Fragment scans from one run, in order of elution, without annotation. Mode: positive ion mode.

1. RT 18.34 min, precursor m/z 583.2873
mz = [361.093,362.099,565.288,566.273]
height = [1.00,0.16,0.25,0.07]

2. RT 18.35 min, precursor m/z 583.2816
mz = [135.111,171.102,263.249,361.091,361.211,362.092,363.094,565.288,566.277,567.281]
height = [0.05,0.04,0.04,1.00,0.04,0.25,0.12,0.21,0.10,0.04]

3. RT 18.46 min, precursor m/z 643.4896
mz = [69.074,107.083,109.099,135.117,149.129,151.111,151.162,153.133,163.143,175.154,179.135,185.118,205.157,247.168,257.222,263.207,267.211,285.223,287.237,303.230,304.234,305.249,319.233,321.243,607.498,608.494,625.466,643.495]
height = [0.07,0.05,0.12,0.10,0.12,0.07,0.06,0.06,0.07,0.06,0.06,0.06,0.06,0.11,0.09,0.07,0.07,0.17,0.13,1.00,0.32,0.08,0.08,0.12,0.06,0.07,0.06,0.15]

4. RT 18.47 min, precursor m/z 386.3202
mz = [62.061,81.069,83.085,97.066,109.120,111.120,112.130,121.098,149.140,171.097,247.242,265.253,308.288,309.295,326.305,327.309]
height = [0.44,0.11,0.07,0.05,0.07,0.05,0.05,0.07,0.06,0.06,0.09,0.11,0.07,0.17,1.00,0.42]

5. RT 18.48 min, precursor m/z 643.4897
mz = [81.070,95.085,109.100,123.118,135.117,137.130,139.077,141.092,149.130,153.094,163.152,177.171,193.122,207.138,221.155,247.165,257.221,261.185,273.228,285.224,286.215,287.235,303.232,304.236,305.249,321.245,607.457,643.495]
height = [0.07,0.12,0.11,0.07,0.08,0.05,0.05,0.06,0.11,0.05,0.05,0.06,0.08,0.07,0.05,0.06,0.06,0.06,0.05,0.16,0.06,0.06,1.00,0.25,0.12,0.16,0.07,0.12]

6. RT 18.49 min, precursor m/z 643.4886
mz = [93.071,95.084,107.085,109.101,119.085,121.100,123.117,135.114,149.133,161.129,163.147,167.106,177.160,199.152,217.203,221.146,247.169,261.178,263.199,285.222,286.231,287.234,303.231,304.235,305.248,321.247,607.469,643.479]
height = [0.04,0.10,0.06,0.10,0.05,0.08,0.11,0.08,0.06,0.04,0.07,0.07,0.05,0.04,0.04,0.05,0.05,0.04,0.04,0.13,0.04,0.09,1.00,0.24,0.11,0.13,0.06,0.11]

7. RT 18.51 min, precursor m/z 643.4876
mz = [69.068,95.084,109.104,121.097,123.118,135.116,147.112,149.134,159.115,173.134,177.164,193.123,217.201,221.157,227.174,229.181,247.167,257.224,269.226,285.219,287.240,303.232,304.235,305.246,321.240,607.505,625.473,643.487]
height = [0.05,0.12,0.11,0.13,0.13,0.09,0.07,0.09,0.06,0.05,0.05,0.05,0.05,0.05,0.05,0.05,0.10,0.09,0.05,0.16,0.07,1.00,0.26,0.20,0.21,0.09,0.05,0.22]

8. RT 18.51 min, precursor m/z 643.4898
mz = [81.071,95.086,109.101,121.103,123.115,135.113,147.116,149.130,163.145,179.107,193.151,207.134,217.192,221.151,247.168,257.227,269.227,285.220,287.239,303.232,304.234,305.244,321.242,322.253,607.488,608.460,625.475,643.491]
height = [0.05,0.06,0.18,0.06,0.07,0.09,0.04,0.10,0.06,0.04,0.04,0.05,0.07,0.08,0.08,0.06,0.04,0.11,0.07,1.00,0.29,0.06,0.15,0.05,0.05,0.05,0.05,0.14]

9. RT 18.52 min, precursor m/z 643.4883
mz = [81.068,95.085,107.084,109.101,123.116,135.116,137.137,147.122,149.129,153.090,161.137,163.145,221.154,247.175,257.225,267.209,285.219,286.221,287.232,303.232,304.233,305.247,321.243,322.242,607.476,608.443,625.477,643.497]
height = [0.06,0.11,0.06,0.17,0.07,0.12,0.08,0.06,0.10,0.05,0.06,0.10,0.06,0.09,0.05,0.08,0.13,0.09,0.08,1.00,0.26,0.15,0.14,0.07,0.08,0.05,0.07,0.17]

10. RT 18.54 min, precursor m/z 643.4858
mz = [69.066,93.077,95.088,109.102,121.110,123.118,133.101,135.114,137.131,141.092,149.131,163.146,181.127,193.125,207.135,221.152,233.158,245.182,247.165,257.219,285.220,287.234,303.230,304.244,305.248,321.240,607.500,608.483]
height = [0.06,0.09,0.14,0.14,0.07,0.08,0.08,0.14,0.07,0.06,0.13,0.10,0.06,0.06,0.06,0.07,0.06,0.07,0.09,0.09,0.13,0.06,1.00,0.28,0.15,0.12,0.13,0.06]

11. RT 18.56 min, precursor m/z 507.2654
mz = [107.088,109.095,123.115,149.130,163.039,167.030,179.168,201.166,205.193,303.085,303.230,304.092,319.180,321.247,333.229]
height = [0.09,0.11,0.10,0.11,0.11,0.11,0.08,0.08,0.14,1.00,0.09,0.24,0.06,0.06,0.06]

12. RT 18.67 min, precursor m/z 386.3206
mz = [62.060,64.068,83.086,85.102,95.088,97.080,97.103,107.084,109.100,111.118,121.099,135.128,149.138,163.112,308.296,309.278,326.305,327.306]
height = [0.43,0.04,0.06,0.08,0.10,0.06,0.04,0.06,0.05,0.05,0.10,0.06,0.04,0.05,0.07,0.10,1.00,0.26]

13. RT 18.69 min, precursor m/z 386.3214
mz = [62.059,67.054,69.069,71.082,81.071,83.101,88.036,93.068,95.086,97.067,97.097,107.086,111.119,121.102,121.141,125.129,135.116,135.169,149.135,163.148,206.850,247.238,265.243,308.296,309.278,310.281,326.305,327.301]
height = [0.58,0.03,0.05,0.03,0.04,0.03,0.02,0.02,0.04,0.03,0.03,0.03,0.04,0.07,0.03,0.04,0.08,0.02,0.08,0.03,0.02,0.07,0.02,0.07,0.09,0.04,1.00,0.24]

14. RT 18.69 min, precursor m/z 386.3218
mz = [62.059,67.054,69.072,81.069,83.086,93.069,95.084,95.107,97.099,109.102,111.082,111.113,121.103,122.952,123.118,135.117,149.133,165.167,247.243,248.236,265.254,308.296,309.275,310.275,326.303,327.306,328.311,328.395]
height = [0.65,0.03,0.03,0.05,0.06,0.03,0.07,0.03,0.03,0.06,0.03,0.04,0.05,0.03,0.03,0.05,0.03,0.03,0.05,0.03,0.02,0.06,0.12,0.03,1.00,0.22,0.05,0.02]

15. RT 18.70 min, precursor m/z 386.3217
mz = [62.060,67.050,69.066,81.069,83.082,84.094,85.105,95.087,97.063,97.101,109.101,111.074,111.116,121.102,125.135,135.115,149.132,166.171,247.241,248.261,266.267,308.295,309.274,310.278,326.304,327.310,328.316,328.369]
height = [0.44,0.04,0.05,0.07,0.06,0.04,0.02,0.04,0.07,0.07,0.03,0.02,0.03,0.09,0.02,0.08,0.04,0.02,0.05,0.02,0.02,0.07,0.14,0.03,1.00,0.22,0.02,0.02]

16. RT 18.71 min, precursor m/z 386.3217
mz = [62.060,63.061,67.054,69.069,81.066,83.085,93.072,95.085,97.102,98.106,109.101,111.079,121.102,125.095,135.114,163.156,165.186,247.236,247.276,248.265,265.268,308.293,309.278,310.254,310.291,326.305,327.311,328.306]
height = [0.52,0.02,0.03,0.05,0.11,0.06,0.03,0.05,0.08,0.02,0.04,0.02,0.10,0.03,0.06,0.03,0.03,0.06,0.03,0.03,0.03,0.08,0.13,0.03,0.04,1.00,0.26,0.04]

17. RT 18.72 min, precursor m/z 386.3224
mz = [62.060,63.063,67.055,69.072,79.053,81.070,85.102,95.085,97.063,97.098,107.083,109.101,111.114,121.106,125.096,135.116,149.132,247.241,248.250,308.293,309.290,310.285,326.305,327.308,328.312]
height = [0.50,0.04,0.03,0.03,0.02,0.03,0.04,0.11,0.04,0.04,0.05,0.03,0.03,0.02,0.02,0.02,0.03,0.04,0.02,0.05,0.06,0.03,1.00,0.22,0.04]

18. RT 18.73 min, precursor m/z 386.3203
mz = [62.061,62.085,63.062,67.052,69.069,70.080,81.070,83.089,93.067,95.092,97.066,97.102,107.084,112.083,119.091,121.101,135.117,150.130,151.147,191.183,247.237,248.244,265.268,308.299,309.277,326.304,327.308,328.312]
height = [0.32,0.05,0.03,0.03,0.07,0.03,0.03,0.06,0.03,0.04,0.04,0.03,0.05,0.03,0.04,0.09,0.10,0.03,0.05,0.03,0.09,0.04,0.04,0.07,0.11,1.00,0.27,0.03]

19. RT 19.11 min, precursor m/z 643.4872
mz = [81.068,107.082,109.101,121.102,123.084,123.116,133.098,135.115,147.116,149.133,153.091,163.118,177.163,181.126,195.140,203.179,221.156,245.180,247.165,269.223,285.221,287.240,303.234,304.232,304.298,305.243,323.218,607.468]
height = [0.11,0.16,0.28,0.15,0.09,0.11,0.07,0.15,0.11,0.09,0.07,0.09,0.08,0.08,0.08,0.07,0.08,0.08,0.07,0.12,0.19,0.08,1.00,0.26,0.09,0.34,0.07,0.12]

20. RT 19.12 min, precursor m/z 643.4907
mz = [83.083,95.087,107.083,109.100,121.103,123.117,133.102,135.116,149.127,163.146,167.108,177.167,179.108,181.117,207.138,211.165,247.170,263.209,285.219,287.227,288.239,303.231,304.235,305.250,319.230,321.239,608.464,643.495]
height = [0.06,0.11,0.07,0.29,0.06,0.12,0.06,0.13,0.09,0.09,0.05,0.07,0.09,0.06,0.07,0.06,0.06,0.10,0.18,0.10,0.06,1.00,0.15,0.16,0.08,0.17,0.06,0.25]

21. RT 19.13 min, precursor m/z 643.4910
mz = [81.064,95.085,109.102,121.098,135.115,145.107,149.128,161.130,163.153,175.152,193.121,203.192,221.151,233.153,247.170,257.224,259.241,261.192,269.233,285.218,287.235,303.233,304.235,305.252,306.243,321.247,607.469,643.482]
height = [0.07,0.10,0.14,0.07,0.07,0.05,0.13,0.06,0.11,0.06,0.06,0.05,0.06,0.06,0.06,0.07,0.06,0.04,0.05,0.13,0.12,1.00,0.18,0.20,0.06,0.11,0.06,0.24]

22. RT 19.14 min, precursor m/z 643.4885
mz = [81.073,95.088,109.102,119.087,121.106,123.114,127.112,135.119,137.133,149.130,150.137,161.131,163.145,175.152,207.136,245.198,247.172,257.234,269.231,285.225,287.236,303.231,304.238,305.243,306.266,321.241,607.455,643.493]
height = [0.08,0.11,0.13,0.06,0.05,0.06,0.05,0.12,0.06,0.15,0.05,0.09,0.09,0.08,0.05,0.07,0.10,0.05,0.05,0.08,0.13,1.00,0.22,0.18,0.06,0.12,0.05,0.30]

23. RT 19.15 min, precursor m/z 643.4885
mz = [67.056,95.086,107.088,109.102,123.115,133.096,135.115,137.134,147.112,149.133,153.091,163.150,193.127,201.165,207.139,221.153,227.180,233.156,247.169,257.218,285.239,303.231,304.234,305.246,306.253,321.240,607.474,643.494]
height = [0.04,0.04,0.04,0.14,0.05,0.04,0.08,0.05,0.05,0.06,0.05,0.08,0.04,0.04,0.06,0.04,0.04,0.05,0.06,0.05,0.05,1.00,0.21,0.16,0.05,0.14,0.04,0.20]

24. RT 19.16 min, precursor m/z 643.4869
mz = [95.084,109.102,111.115,121.100,123.120,135.118,137.131,149.134,151.146,161.134,179.105,189.168,207.133,221.150,245.219,247.168,257.224,261.183,267.207,269.229,285.226,287.244,303.230,304.233,305.247,306.245,321.239,643.491]
height = [0.08,0.10,0.04,0.08,0.08,0.10,0.08,0.16,0.07,0.06,0.05,0.04,0.07,0.06,0.04,0.08,0.05,0.03,0.06,0.06,0.07,0.07,1.00,0.20,0.22,0.04,0.15,0.29]

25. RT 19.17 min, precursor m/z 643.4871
mz = [95.086,107.086,109.103,121.103,123.117,135.117,137.133,149.095,149.132,159.118,163.145,175.148,181.122,201.169,221.152,233.163,245.188,247.168,257.230,261.180,285.222,286.225,287.235,303.232,304.236,305.245,321.241,643.494]
height = [0.08,0.04,0.16,0.05,0.05,0.08,0.06,0.04,0.14,0.05,0.08,0.05,0.04,0.05,0.05,0.05,0.04,0.09,0.07,0.04,0.13,0.05,0.09,1.00,0.19,0.18,0.17,0.18]

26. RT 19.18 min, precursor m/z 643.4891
mz = [81.072,93.070,95.086,107.086,109.101,121.100,123.117,135.119,137.132,147.116,149.131,161.130,163.149,177.164,193.117,207.140,219.136,233.147,247.177,257.230,269.234,285.222,287.241,303.232,304.234,305.246,321.241,643.487]
height = [0.06,0.06,0.09,0.04,0.13,0.05,0.05,0.06,0.04,0.05,0.15,0.07,0.07,0.05,0.06,0.06,0.03,0.04,0.05,0.04,0.06,0.10,0.05,1.00,0.26,0.11,0.12,0.15]

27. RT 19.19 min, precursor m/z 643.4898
mz = [81.068,95.085,97.104,107.085,109.102,123.115,135.116,137.132,147.122,149.134,161.128,163.148,175.148,215.180,245.191,247.166,257.229,261.182,263.204,267.209,269.226,285.220,287.245,303.229,304.237,305.242,321.242,643.495]
height = [0.08,0.08,0.04,0.04,0.15,0.05,0.06,0.05,0.05,0.15,0.06,0.08,0.04,0.03,0.04,0.09,0.05,0.05,0.04,0.08,0.05,0.12,0.05,1.00,0.18,0.16,0.07,0.26]

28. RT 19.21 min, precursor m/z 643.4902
mz = [81.073,83.085,93.067,95.085,97.099,107.085,109.103,123.116,135.116,137.134,147.120,149.131,163.150,167.110,175.144,205.161,247.169,257.219,263.214,269.232,285.224,287.239,303.232,304.236,305.243,321.242,322.241,643.493]
height = [0.05,0.04,0.05,0.08,0.04,0.06,0.11,0.08,0.05,0.05,0.04,0.10,0.06,0.04,0.04,0.04,0.08,0.09,0.04,0.04,0.14,0.04,1.00,0.22,0.18,0.14,0.05,0.31]

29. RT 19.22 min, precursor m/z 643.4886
mz = [93.069,95.089,107.083,109.104,121.104,135.118,137.132,149.131,163.146,175.149,179.106,181.122,207.140,221.156,233.159,245.194,247.174,257.222,263.198,269.218,285.223,287.234,303.230,304.235,305.242,306.250,321.238,643.491]
height = [0.05,0.08,0.04,0.11,0.05,0.11,0.09,0.13,0.09,0.05,0.05,0.06,0.05,0.05,0.05,0.05,0.05,0.06,0.05,0.05,0.15,0.07,1.00,0.17,0.12,0.04,0.12,0.27]

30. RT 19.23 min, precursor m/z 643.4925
mz = [81.072,95.086,109.100,121.099,123.121,135.119,137.130,149.133,151.146,159.135,163.148,175.147,179.105,191.142,193.124,207.137,221.153,257.226,261.183,263.203,269.225,285.220,287.239,303.233,304.233,305.246,321.237,643.497]
height = [0.06,0.18,0.19,0.04,0.07,0.08,0.06,0.14,0.04,0.05,0.11,0.06,0.05,0.05,0.08,0.06,0.07,0.05,0.04,0.08,0.07,0.12,0.09,1.00,0.30,0.13,0.14,0.26]

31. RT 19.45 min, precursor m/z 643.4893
mz = [95.084,96.088,109.098,121.105,123.078,123.119,135.112,149.137,153.098,163.148,176.113,199.149,221.151,247.162,247.234,248.160,263.198,267.216,275.249,285.219,287.226,303.232,304.228,304.277,305.257,321.250,607.478,643.484]
height = [0.16,0.07,0.14,0.08,0.07,0.10,0.11,0.19,0.07,0.09,0.07,0.08,0.08,0.08,0.08,0.07,0.08,0.08,0.07,0.19,0.11,1.00,0.17,0.09,0.12,0.14,0.13,0.17]

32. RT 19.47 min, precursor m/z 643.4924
mz = [95.091,109.100,111.113,123.115,135.115,147.126,149.130,151.153,163.152,177.163,179.104,193.119,201.160,207.141,219.157,221.150,245.203,247.171,257.223,267.210,285.218,303.232,304.241,305.249,321.247,607.497,626.475,643.500]
height = [0.09,0.11,0.09,0.10,0.12,0.07,0.09,0.08,0.07,0.11,0.06,0.08,0.06,0.08,0.07,0.11,0.07,0.07,0.11,0.11,0.15,1.00,0.26,0.16,0.13,0.10,0.06,0.17]

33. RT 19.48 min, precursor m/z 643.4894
mz = [81.069,95.086,109.102,121.105,123.089,123.118,135.117,137.131,149.130,163.150,167.105,173.139,177.160,179.102,221.155,245.197,247.176,257.228,269.226,285.226,287.237,303.234,304.229,304.282,305.247,321.248,322.251,607.464]
height = [0.07,0.11,0.17,0.07,0.08,0.13,0.13,0.09,0.16,0.10,0.06,0.07,0.06,0.06,0.08,0.10,0.12,0.14,0.10,0.11,0.10,1.00,0.33,0.09,0.14,0.11,0.06,0.10]

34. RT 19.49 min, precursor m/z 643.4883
mz = [95.098,109.103,121.103,123.116,133.100,136.122,137.099,149.136,161.129,163.151,201.152,207.134,233.150,244.214,247.168,261.211,262.254,267.227,269.226,275.229,285.221,287.241,303.232,304.235,305.246,321.239,607.491,625.474]
height = [0.04,0.14,0.08,0.08,0.04,0.06,0.06,0.07,0.07,0.09,0.04,0.05,0.05,0.06,0.04,0.07,0.05,0.07,0.06,0.04,0.17,0.07,1.00,0.27,0.10,0.12,0.05,0.07]

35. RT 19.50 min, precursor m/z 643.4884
mz = [95.085,109.102,121.101,123.080,123.113,135.118,147.076,147.116,149.133,161.138,163.159,177.164,189.184,191.139,207.142,247.172,261.188,267.204,285.222,303.231,304.235,305.240,306.253,321.243,322.237,607.482,625.480,643.496]
height = [0.13,0.17,0.07,0.07,0.07,0.11,0.06,0.08,0.12,0.09,0.06,0.07,0.06,0.06,0.07,0.09,0.08,0.07,0.15,1.00,0.24,0.07,0.06,0.27,0.09,0.08,0.06,0.25]

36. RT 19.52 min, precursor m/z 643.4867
mz = [79.051,95.085,107.088,109.100,121.098,123.117,133.100,137.130,141.089,149.129,151.110,159.116,161.133,163.146,177.162,217.169,257.228,267.208,269.225,285.222,287.237,303.232,304.237,304.306,305.248,321.241,607.480,643.494]
height = [0.05,0.09,0.06,0.19,0.09,0.08,0.06,0.08,0.05,0.18,0.04,0.05,0.05,0.04,0.07,0.04,0.08,0.05,0.05,0.13,0.04,1.00,0.15,0.05,0.16,0.18,0.05,0.17]

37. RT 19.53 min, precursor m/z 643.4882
mz = [81.070,93.069,95.086,109.100,121.101,123.118,133.098,135.119,147.118,149.132,159.117,163.146,173.132,193.120,221.153,245.201,247.171,257.223,259.234,285.229,287.235,303.231,304.231,305.253,306.245,321.239,607.481,643.486]
height = [0.06,0.08,0.10,0.15,0.07,0.07,0.05,0.06,0.07,0.08,0.05,0.07,0.06,0.06,0.07,0.05,0.07,0.05,0.05,0.10,0.07,1.00,0.25,0.10,0.05,0.17,0.06,0.19]

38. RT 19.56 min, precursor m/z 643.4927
mz = [81.068,95.085,109.101,123.118,135.115,149.134,151.111,155.104,159.119,161.129,163.144,167.125,177.161,189.164,247.173,257.221,269.231,285.217,287.233,303.231,304.234,305.244,306.256,321.245,322.246,607.478,625.498,643.493]
height = [0.05,0.14,0.05,0.08,0.08,0.05,0.05,0.04,0.05,0.06,0.08,0.08,0.07,0.04,0.05,0.06,0.08,0.11,0.09,1.00,0.25,0.09,0.06,0.18,0.05,0.06,0.04,0.12]

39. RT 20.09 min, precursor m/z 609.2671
mz = [120.079,133.084,165.123,329.181,361.260,577.222,581.268,591.277,592.265,609.271]
height = [0.03,0.04,0.04,0.04,0.03,0.04,0.05,0.08,0.06,1.00]

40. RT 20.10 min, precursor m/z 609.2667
mz = [95.086,133.096,151.110,159.059,369.214,377.189,531.243,591.258,609.272]
height = [0.03,0.03,0.03,0.04,0.04,0.04,0.03,0.07,1.00]

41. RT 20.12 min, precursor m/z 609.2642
mz = [155.991,209.122,531.233,559.237,591.264,592.251,609.273]
height = [0.03,0.03,0.03,0.04,0.09,0.06,1.00]

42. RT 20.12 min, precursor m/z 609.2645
mz = [137.128,147.139,153.095,183.129,315.201,501.286,559.254,559.352,577.215,584.160,591.262,592.275,609.269]
height = [0.03,0.02,0.03,0.03,0.02,0.03,0.03,0.02,0.03,0.02,0.05,0.02,1.00]

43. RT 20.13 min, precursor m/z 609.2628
mz = [71.042,271.113,289.195,299.219,335.283,351.200,391.196,531.257,539.643,563.266,591.257,592.272,592.396,609.271]
height = [0.02,0.02,0.03,0.02,0.02,0.02,0.02,0.02,0.02,0.02,0.06,0.02,0.02,1.00]

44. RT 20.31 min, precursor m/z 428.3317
mz = [86.059,104.069,105.069,207.150,218.124,308.294,309.293,326.305,368.315,369.326,411.335]
height = [0.09,0.23,0.05,0.04,0.06,1.00,0.27,0.21,0.20,0.04,0.05]

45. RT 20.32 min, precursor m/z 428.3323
mz = [86.058,87.044,93.065,104.073,104.113,121.097,123.166,135.133,247.242,265.263,304.279,308.296,309.298,310.308,326.307,327.297,327.335,368.314,369.313]
height = [0.04,0.09,0.05,0.09,0.05,0.09,0.05,0.04,0.05,0.05,0.04,1.00,0.28,0.04,0.36,0.05,0.07,0.19,0.12]

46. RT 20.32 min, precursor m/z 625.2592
mz = [109.099,125.115,145.082,269.230,305.203,538.236,538.330,539.281,565.259,566.276,607.256,623.238]
height = [0.63,0.56,0.53,0.52,0.64,1.00,0.71,0.51,0.64,0.88,0.61,0.56]

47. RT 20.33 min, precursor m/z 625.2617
mz = [121.101,147.112,288.245,538.249,565.244,608.264,625.266]
height = [0.04,0.05,0.05,0.11,0.09,0.04,1.00]

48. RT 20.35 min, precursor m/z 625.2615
mz = [109.099,125.099,137.121,177.124,289.215,321.243,493.259,538.264,565.255,566.233,566.283,568.245,608.242,625.265]
height = [0.05,0.08,0.05,0.05,0.06,0.05,0.07,0.07,0.11,0.07,0.07,0.06,0.06,1.00]

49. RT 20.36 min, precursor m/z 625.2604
mz = [123.112,147.078,253.187,281.170,309.221,310.184,319.228,352.662,538.274,565.266,566.284,608.279]
height = [0.60,0.73,0.76,0.58,0.75,0.62,0.83,0.58,0.73,1.00,0.70,0.65]

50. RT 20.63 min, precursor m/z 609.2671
mz = [139.125,242.185,269.165,271.194,301.186,303.237,560.262,591.259,592.276,607.269,609.271]
height = [0.05,0.04,0.07,0.05,0.05,0.05,0.04,0.20,0.06,0.06,1.00]

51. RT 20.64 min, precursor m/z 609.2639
mz = [133.093,230.242,267.209,411.426,485.224,531.263,532.306,550.252,591.260,592.264,609.269]
height = [0.02,0.02,0.02,0.02,0.03,0.02,0.02,0.02,0.14,0.04,1.00]

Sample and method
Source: Eremophila fraseri
MS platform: micrOTOF-Q II
Study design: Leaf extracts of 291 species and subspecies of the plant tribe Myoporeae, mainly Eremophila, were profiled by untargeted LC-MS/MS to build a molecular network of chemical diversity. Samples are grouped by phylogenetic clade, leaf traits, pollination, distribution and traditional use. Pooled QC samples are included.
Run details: material: leaf extract; setting: eremean; phylogenetic clade: h11
Title: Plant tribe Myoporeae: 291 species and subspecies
